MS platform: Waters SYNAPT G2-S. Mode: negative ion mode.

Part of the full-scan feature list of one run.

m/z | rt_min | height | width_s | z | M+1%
291.099 | 6.42 | 7.0e3 | 5 | - | -
529.012 | 6.42 | 6.7e3 | 9 | 1 | 26
371.099 | 6.42 | 6.5e3 | 5 | - | -
292.087 | 6.42 | 6.1e3 | 7 | - | -
308.983 | 6.42 | 5.1e3 | 5 | - | -
449.041 | 6.42 | 4.0e3 | 6 | - | -
658.055 | 6.42 | 3.8e3 | 5 | - | -
758.240 | 6.42 | 3.7e3 | 10 | - | -
361.109 | 6.44 | 1.8e4 | 11 | 1 | 18
351.033 | 6.44 | 1.3e4 | 6 | - | -
240.124 | 6.44 | 8.6e3 | 4 | - | -
268.083 | 6.44 | 7.6e3 | 6 | - | -
202.018 | 6.44 | 4.7e3 | 6 | - | -
310.094 | 6.44 | 4.6e3 | 5 | - | -
305.070 | 6.44 | 4.5e3 | 5 | - | -
206.996 | 6.44 | 3.3e3 | 6 | - | -
158.082 | 6.46 | 3.1e4 | 6 | - | -
517.047 | 6.46 | 3.0e4 | 6 | 1 | 22
249.098 | 6.46 | 1.1e4 | 5 | - | -
270.008 | 6.46 | 1.0e4 | 6 | - | -
310.128 | 6.46 | 9.5e3 | 5 | - | -
153.055 | 6.46 | 9.0e3 | 7 | - | -
203.002 | 6.46 | 8.6e3 | 7 | - | -
227.997 | 6.46 | 7.0e3 | 8 | - | -
313.061 | 6.46 | 6.3e3 | 5 | - | -
129.055 | 6.46 | 6.2e3 | 8 | - | -
281.101 | 6.46 | 6.2e3 | 5 | - | -
250.070 | 6.46 | 5.5e3 | 5 | - | -
428.101 | 6.46 | 5.5e3 | 5 | - | -
399.074 | 6.46 | 5.0e3 | 4 | - | -
269.115 | 6.46 | 3.9e3 | 8 | - | -
393.075 | 6.46 | 3.7e3 | 4 | - | -
264.091 | 6.46 | 3.2e3 | 4 | - | -
231.070 | 6.46 | 3.2e3 | 8 | - | -
297.146 | 6.48 | 2.9e4 | 4 | 1 | 15
515.032 | 6.48 | 1.3e4 | 7 | 1 | 23
358.199 | 6.48 | 1.1e4 | 4 | - | -
335.135 | 6.48 | 1.0e4 | 7 | - | -
366.979 | 6.48 | 9.9e3 | 7 | - | -
191.082 | 6.48 | 9.7e3 | 4 | - | -
